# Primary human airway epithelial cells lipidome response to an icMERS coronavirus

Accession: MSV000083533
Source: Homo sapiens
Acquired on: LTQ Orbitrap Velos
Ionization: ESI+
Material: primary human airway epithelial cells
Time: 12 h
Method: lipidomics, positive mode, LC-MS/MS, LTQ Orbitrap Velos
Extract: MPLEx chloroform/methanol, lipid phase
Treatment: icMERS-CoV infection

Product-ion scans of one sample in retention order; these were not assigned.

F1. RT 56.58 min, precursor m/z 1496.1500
- 1437.3921 (4)
- 1436.2406 (10)
- 945.8466 (2)
- 944.9009 (7)
- 943.8540 (6)
- 919.8208 (1)
- 918.7823 (6)
- 917.8108 (5)
- 846.8881 (1)
- 845.7395 (1)
- 820.8241 (1)
- 776.8325 (4)
- 775.7596 (17)
- 774.7608 (12)
- 763.6901 (1)
- 762.7219 (25)
- 761.7368 (100)
- 760.7479 (90)
- 750.7259 (3)
- 749.7565 (14)
- 748.7524 (14)
- 737.7170 (1)
- 736.6948 (21)
- 735.7190 (91)
- 734.7429 (88)

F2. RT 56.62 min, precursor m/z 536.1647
- 415.0362 (11)
- 399.0019 (1)
- 359.0281 (12)
- 355.0704 (2)
- 344.9760 (35)
- 341.0173 (7)
- 340.3207 (1)
- 326.9654 (6)
- 324.9859 (1)
- 299.0615 (100)
- 285.0090 (2)
- 283.0302 (3)
- 281.0509 (51)
- 239.0945 (7)
- 225.0428 (10)
- 223.0634 (7)
- 221.0841 (10)
- 184.0731 (4)
- 167.0553 (22)
- 149.0448 (62)
- 147.0656 (2)

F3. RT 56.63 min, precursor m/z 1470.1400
- 1411.3275 (3)
- 1410.2573 (4)
- 919.7904 (2)
- 918.7578 (7)
- 917.7826 (4)
- 820.8381 (1)
- 819.8269 (1)
- 750.6788 (3)
- 749.6803 (15)
- 748.6803 (12)
- 736.6836 (26)
- 735.6796 (100)
- 734.6981 (82)

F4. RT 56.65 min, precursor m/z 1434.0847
- 1247.6190 (2)
- 1118.3041 (2)
- 1069.5565 (2)
- 946.7631 (2)
- 913.9124 (8)
- 901.8821 (3)
- 899.9281 (5)
- 783.6938 (3)
- 763.7349 (7)
- 761.3984 (10)
- 760.7350 (61)
- 758.6691 (2)
- 757.3704 (7)
- 745.7015 (3)
- 742.8641 (10)
- 735.4550 (4)
- 734.7790 (77)
- 732.7830 (14)
- 731.7867 (4)
- 730.9356 (10)
- 718.7167 (100)
- 716.7279 (30)
- 706.8962 (7)
- 695.0972 (8)
- 690.8674 (4)
- 589.6405 (10)
- 353.2104 (3)

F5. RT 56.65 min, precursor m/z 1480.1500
- 1421.3610 (15)
- 1420.3336 (9)
- 945.7855 (7)
- 944.8494 (8)
- 943.8027 (10)
- 929.8136 (3)
- 918.8593 (4)
- 902.8645 (5)
- 846.8926 (3)
- 776.7318 (6)
- 775.8693 (17)
- 774.7491 (12)
- 762.8218 (32)
- 761.6940 (75)
- 760.6638 (67)
- 748.6893 (9)
- 746.7606 (51)
- 745.6966 (16)
- 744.6879 (21)
- 736.7121 (5)
- 735.7471 (13)
- 734.6929 (66)
- 733.6267 (11)
- 732.6099 (11)
- 720.6849 (40)
- 719.7806 (100)
- 718.6940 (84)
- 717.8064 (3)

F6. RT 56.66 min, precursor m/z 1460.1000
- 1101.8628 (3)
- 1058.8740 (2)
- 927.0934 (5)
- 925.7526 (4)
- 909.7465 (7)
- 901.8964 (4)
- 885.7488 (3)
- 884.8800 (3)
- 803.4602 (2)
- 786.5261 (8)
- 783.9233 (4)
- 761.9861 (10)
- 760.7372 (100)
- 757.7705 (4)
- 756.6566 (3)
- 744.8071 (31)
- 743.4590 (2)
- 742.7242 (37)
- 735.7709 (5)
- 732.7063 (11)
- 730.6713 (43)
- 719.8516 (2)
- 719.1656 (10)
- 718.5651 (70)
- 716.7137 (8)
- 700.9720 (3)
- 693.7597 (5)
- 589.7353 (9)

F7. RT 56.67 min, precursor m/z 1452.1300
- 1393.4231 (8)
- 943.9272 (2)
- 917.8271 (8)
- 901.8462 (3)
- 858.7142 (1)
- 819.8633 (1)
- 774.8046 (3)
- 761.7595 (2)
- 760.7030 (15)
- 749.7426 (2)
- 748.7899 (11)
- 736.7773 (3)
- 735.7838 (8)
- 734.7156 (62)
- 733.7958 (2)
- 732.7374 (10)
- 731.7698 (2)
- 719.5397 (4)
- 718.7074 (100)
- 717.8719 (11)
- 716.7350 (6)
- 706.7562 (3)
- 692.6759 (16)
- 692.0595 (2)

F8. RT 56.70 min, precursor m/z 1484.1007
- 1298.6587 (12)
- 1269.9203 (17)
- 1185.4565 (6)
- 1151.1929 (9)
- 1103.2601 (6)
- 1079.9149 (5)
- 1071.0944 (5)
- 1005.0280 (6)
- 807.9291 (5)
- 558.2067 (5)
- 452.2043 (5)
- 365.9828 (7)
- 352.4033 (5)
- 186.0758 (7)
- 185.0755 (9)
- 184.0731 (100)
- 112.9980 (5)

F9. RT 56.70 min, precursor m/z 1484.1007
- 1424.4211 (17)
- 931.9597 (19)
- 784.9359 (48)
- 782.7830 (19)
- 768.7756 (14)
- 766.9618 (13)
- 764.8740 (35)
- 763.8534 (27)
- 762.8342 (38)
- 761.6932 (25)
- 760.8186 (83)
- 750.8400 (23)
- 749.6729 (24)
- 748.8616 (33)
- 747.7374 (23)
- 746.7106 (15)
- 742.7266 (100)
- 737.7435 (34)
- 736.8442 (21)
- 735.7220 (27)
- 734.7960 (16)
- 723.7888 (17)
- 722.7622 (19)
- 721.6942 (17)
- 720.8894 (56)
- 719.7388 (31)
- 718.7389 (38)
- 601.7433 (45)

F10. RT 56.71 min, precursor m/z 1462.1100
- 1338.4761 (4)
- 927.8082 (11)
- 914.4246 (6)
- 911.0591 (5)
- 902.7388 (4)
- 885.7640 (84)
- 884.7389 (100)
- 762.8872 (4)
- 761.6326 (29)
- 760.8542 (11)
- 758.5995 (7)
- 757.9685 (3)
- 746.7945 (7)
- 746.0651 (6)
- 744.8069 (65)
- 743.7747 (5)
- 734.5460 (4)
- 732.6161 (7)
- 731.7521 (10)
- 720.6669 (13)
- 719.8005 (20)
- 718.8480 (64)
- 718.1429 (10)
- 702.6945 (10)
- 591.7874 (5)
- 590.7038 (4)
- 308.8004 (5)
- 308.1527 (8)

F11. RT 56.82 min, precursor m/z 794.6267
- 776.7312 (11)
- 735.5831 (54)
- 719.7793 (2)
- 692.7134 (1)
- 665.7852 (5)
- 653.6836 (7)
- 611.5894 (12)
- 609.9497 (3)
- 556.6925 (1)
- 478.4932 (4)
- 454.4573 (2)
- 184.8557 (8)
- 184.0551 (100)
- 183.2030 (1)

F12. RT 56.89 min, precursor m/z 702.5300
- 685.5897 (2)
- 684.6868 (33)
- 683.7068 (3)
- 561.6653 (23)
- 392.3722 (70)
- 391.3874 (100)
- 390.3730 (58)
- 365.3991 (3)
- 364.3448 (6)
- 363.3438 (3)
- 362.2978 (3)
- 341.3864 (1)
- 313.3327 (9)
- 312.3104 (16)
- 311.3241 (14)
